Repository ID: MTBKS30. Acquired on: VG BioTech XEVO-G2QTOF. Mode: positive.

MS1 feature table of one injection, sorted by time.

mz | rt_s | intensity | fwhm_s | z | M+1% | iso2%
935.406 | 328 | 2.3e2 | 15 | - | - | -
1174.934 | 328 | 1.7e2 | 11 | - | - | -
139.112 | 328 | 1.2e2 | 18 | - | - | -
1125.496 | 331 | 2.4e2 | 9 | - | - | -
917.399 | 331 | 1.6e2 | 11 | - | - | -
231.050 | 332 | 3.7e2 | 13 | - | - | -
121.100 | 332 | 1.9e2 | 9 | - | - | -
173.131 | 332 | 1.7e2 | 13 | - | - | -
553.302 | 334 | 4.0e2 | 16 | - | - | -
618.259 | 334 | 3.6e2 | 12 | - | - | -
147.116 | 334 | 1.8e2 | 36 | - | - | -
145.047 | 335 | 1.6e2 | 11 | - | - | -
177.165 | 335 | 1.5e2 | 10 | - | - | -
575.290 | 337 | 6.4e2 | 5 | - | - | -
625.264 | 337 | 4.2e2 | 7 | - | - | -
709.314 | 339 | 6.5e2 | 7 | - | - | -
203.179 | 339 | 5.3e2 | 6 | - | - | -
661.393 | 339 | 4.0e2 | 9 | - | - | -
643.381 | 339 | 3.7e2 | 7 | - | - | -
201.161 | 339 | 3.1e2 | 16 | - | - | -
158.958 | 339 | 2.4e2 | 7 | - | - | -
723.363 | 339 | 1.8e2 | 11 | - | - | -
209.157 | 339 | 1.6e2 | 7 | - | - | -
389.249 | 339 | 1.4e2 | 11 | - | - | -
365.139 | 340 | 6.7e2 | 8 | - | - | -
407.245 | 340 | 5.8e2 | 14 | - | - | -
233.188 | 340 | 5.2e2 | 9 | - | - | -
269.222 | 340 | 2.4e2 | 18 | - | - | -
523.258 | 340 | 2.2e2 | 13 | - | - | -
143.070 | 340 | 1.9e2 | 8 | - | - | -
147.930 | 340 | 1.3e2 | 17 | - | - | -
169.049 | 341 | 7.1e2 | 10 | - | - | -
109.028 | 341 | 5.4e2 | 5 | - | - | -
367.126 | 341 | 4.7e2 | 4 | - | - | -
329.246 | 341 | 3.3e2 | 15 | - | - | -
293.215 | 341 | 3.2e2 | 10 | - | - | -
549.273 | 341 | 2.1e2 | 28 | - | - | -
417.244 | 341 | 2.0e2 | 21 | - | - | -
703.312 | 341 | 1.9e2 | 13 | - | - | -
655.344 | 341 | 1.8e2 | 16 | - | - | -
